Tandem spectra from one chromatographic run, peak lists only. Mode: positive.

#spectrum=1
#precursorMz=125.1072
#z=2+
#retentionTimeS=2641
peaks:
[55.0545, 1%],
[69.0698, 1%],
[72.0152, 1%],
[79.0543, 1%],
[84.0807, 10%],
[96.0681, 1%],
[96.0806, 3%],
[125.1073, 100%],
[127.4066, 1%],
[141.3562, 1%]
//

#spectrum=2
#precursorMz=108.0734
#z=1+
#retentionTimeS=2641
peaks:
[90.0630, 100%]
//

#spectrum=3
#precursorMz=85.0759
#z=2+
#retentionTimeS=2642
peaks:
[58.0654, 5%],
[67.0543, 5%],
[68.0495, 6%],
[78.0799, 3%],
[85.0760, 100%],
[98.3571, 3%],
[104.3003, 3%]
//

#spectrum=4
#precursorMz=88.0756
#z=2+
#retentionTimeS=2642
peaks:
[53.0389, 1%],
[60.0446, 1%],
[70.0651, 31%],
[71.0491, 1%],
[72.9980, 4%],
[88.0756, 100%]
//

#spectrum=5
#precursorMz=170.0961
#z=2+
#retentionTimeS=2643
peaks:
[59.0606, 7%],
[68.0495, 7%],
[70.0652, 16%],
[92.0494, 6%],
[93.0572, 6%],
[111.0916, 100%],
[112.0755, 3%],
[170.0963, 68%]
//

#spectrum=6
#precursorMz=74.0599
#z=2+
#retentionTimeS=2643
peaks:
[56.0498, 8%],
[57.0338, 10%],
[74.0600, 100%]
//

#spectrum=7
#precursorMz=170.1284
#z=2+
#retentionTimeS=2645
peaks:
[59.0606, 6%],
[68.0495, 8%],
[70.0651, 15%],
[92.0494, 6%],
[93.0572, 6%],
[111.0916, 100%],
[112.0756, 4%],
[170.1286, 10%]
//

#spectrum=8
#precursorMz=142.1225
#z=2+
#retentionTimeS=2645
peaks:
[55.0545, 46%],
[57.0701, 100%],
[59.0606, 6%],
[60.0445, 8%],
[83.0854, 8%],
[100.0868, 9%],
[101.0959, 7%],
[142.1226, 10%]
//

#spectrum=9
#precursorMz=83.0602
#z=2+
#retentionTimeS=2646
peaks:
[53.0024, 5%],
[53.0389, 6%],
[55.0545, 100%],
[56.0497, 10%],
[83.0603, 23%]
//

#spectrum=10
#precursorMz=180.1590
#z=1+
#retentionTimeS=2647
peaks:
[62.9906, 72%],
[63.0070, 70%],
[146.8658, 81%],
[176.1016, 100%]
//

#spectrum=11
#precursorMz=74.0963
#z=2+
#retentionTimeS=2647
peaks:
[56.0497, 2%],
[57.0337, 3%],
[74.0964, 100%]
//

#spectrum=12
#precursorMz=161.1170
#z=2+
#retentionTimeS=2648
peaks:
[57.0702, 12%],
[67.1905, 6%],
[77.6752, 6%],
[87.0440, 100%],
[96.9950, 8%],
[100.4702, 6%],
[106.4711, 6%],
[111.6822, 6%],
[133.8954, 6%],
[174.4309, 6%]
//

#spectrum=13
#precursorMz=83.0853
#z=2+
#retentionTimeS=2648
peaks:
[53.0025, 3%],
[55.0545, 100%],
[56.0497, 12%],
[83.0854, 7%]
//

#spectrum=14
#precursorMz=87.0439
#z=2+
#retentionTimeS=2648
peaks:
[51.4944, 4%],
[53.6997, 4%],
[54.7136, 4%],
[59.0493, 21%],
[61.8228, 3%],
[69.0334, 5%],
[70.0651, 58%],
[83.5690, 4%],
[87.0440, 100%],
[94.3224, 4%]
//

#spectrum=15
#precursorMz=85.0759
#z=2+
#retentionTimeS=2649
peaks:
[57.3486, 6%],
[58.0653, 16%],
[60.9456, 6%],
[62.8901, 6%],
[67.0543, 8%],
[68.0496, 13%],
[76.1222, 5%],
[85.0759, 100%],
[88.4272, 7%],
[103.6397, 5%]
//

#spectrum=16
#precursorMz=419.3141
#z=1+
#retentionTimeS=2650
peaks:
[57.0701, 56%],
[71.0855, 100%],
[85.1011, 50%],
[149.0232, 100%]
//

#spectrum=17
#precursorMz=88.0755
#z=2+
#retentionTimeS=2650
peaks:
[56.0497, 1%],
[60.0445, 1%],
[70.0651, 31%],
[71.0491, 1%],
[72.9980, 3%],
[88.0756, 100%]
//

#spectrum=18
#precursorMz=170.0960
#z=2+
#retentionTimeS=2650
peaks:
[59.0606, 6%],
[68.0495, 7%],
[70.0651, 14%],
[92.0494, 5%],
[93.0572, 6%],
[111.0916, 100%],
[112.0755, 4%],
[170.0963, 64%]
//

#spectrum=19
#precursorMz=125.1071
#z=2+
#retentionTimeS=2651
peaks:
[59.7925, 1%],
[60.0085, 1%],
[80.7547, 1%],
[84.0807, 10%],
[96.0679, 1%],
[96.0806, 2%],
[97.0647, 1%],
[110.0838, 1%],
[125.1073, 100%],
[132.5184, 1%]
//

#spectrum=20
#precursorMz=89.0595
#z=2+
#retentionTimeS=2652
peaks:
[58.0290, 30%],
[71.0685, 5%],
[72.0443, 6%],
[72.0807, 3%],
[72.9371, 7%],
[84.0029, 3%],
[87.0040, 26%],
[89.0596, 100%],
[90.9476, 5%],
[108.9582, 3%]
//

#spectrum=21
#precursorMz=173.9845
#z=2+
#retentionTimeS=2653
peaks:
[70.9578, 12%],
[88.9683, 8%],
[111.9843, 26%],
[129.9949, 17%],
[131.9742, 100%],
[132.9581, 46%],
[149.9847, 68%],
[150.9688, 61%],
[155.9741, 26%],
[173.9847, 30%]
//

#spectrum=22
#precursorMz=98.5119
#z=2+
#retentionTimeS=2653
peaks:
[54.0341, 30%],
[57.0450, 100%],
[80.6982, 8%],
[81.0447, 86%],
[81.0698, 12%],
[87.0040, 76%],
[113.9635, 45%],
[131.9742, 18%],
[133.5181, 7%],
[145.4438, 7%]
//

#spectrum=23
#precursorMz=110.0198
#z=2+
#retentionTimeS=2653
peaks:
[66.4909, 4%],
[68.0494, 3%],
[69.0448, 20%],
[72.9370, 3%],
[77.9986, 9%],
[86.5054, 3%],
[87.0040, 100%],
[90.9474, 3%],
[96.0092, 17%],
[113.9636, 22%]
//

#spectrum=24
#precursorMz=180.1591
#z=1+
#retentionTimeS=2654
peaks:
[78.6836, 97%],
[78.7788, 89%],
[110.2311, 89%],
[112.7834, 89%],
[127.2055, 100%],
[129.2245, 96%],
[131.3402, 89%],
[135.5371, 87%],
[139.3241, 85%],
[157.3029, 88%]
//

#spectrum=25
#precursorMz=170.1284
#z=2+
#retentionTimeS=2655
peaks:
[59.0606, 6%],
[68.0495, 8%],
[70.0652, 16%],
[92.0494, 7%],
[93.0572, 7%],
[111.0916, 100%],
[112.0756, 4%],
[170.1287, 10%]
//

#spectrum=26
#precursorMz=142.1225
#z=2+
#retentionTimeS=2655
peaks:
[55.0546, 44%],
[57.0702, 100%],
[59.0606, 3%],
[60.0446, 3%],
[83.0855, 7%],
[100.0502, 2%],
[100.0868, 7%],
[101.0960, 7%],
[114.0912, 3%],
[142.1226, 7%]
//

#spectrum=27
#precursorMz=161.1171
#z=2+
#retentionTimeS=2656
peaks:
[57.0701, 12%],
[72.4487, 5%],
[78.0569, 5%],
[85.6514, 6%],
[87.0440, 100%],
[89.1025, 7%],
[96.8260, 5%],
[99.0982, 5%],
[105.0700, 6%],
[120.4127, 5%]
//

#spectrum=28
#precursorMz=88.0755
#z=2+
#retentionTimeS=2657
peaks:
[56.0497, 1%],
[70.0651, 33%],
[71.0491, 1%],
[72.9980, 4%],
[88.0756, 100%]
//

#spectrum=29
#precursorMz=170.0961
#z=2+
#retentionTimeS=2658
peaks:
[59.0606, 5%],
[68.0495, 8%],
[70.0652, 14%],
[92.0494, 6%],
[93.0572, 5%],
[111.0916, 100%],
[112.0756, 4%],
[170.0963, 79%]
//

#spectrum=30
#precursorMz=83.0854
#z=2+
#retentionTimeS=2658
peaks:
[53.0389, 4%],
[55.0545, 100%],
[56.0498, 13%],
[83.0855, 8%]
//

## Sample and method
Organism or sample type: Mus musculus
MS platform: Thermo Exactive Plus Orbitrap
Time: 9 h
Method: HILIC, positive mode
Genotype: wild type
Material: bone marrow-derived macrophages
Treatment: cystine starvation plus LPS
Sample: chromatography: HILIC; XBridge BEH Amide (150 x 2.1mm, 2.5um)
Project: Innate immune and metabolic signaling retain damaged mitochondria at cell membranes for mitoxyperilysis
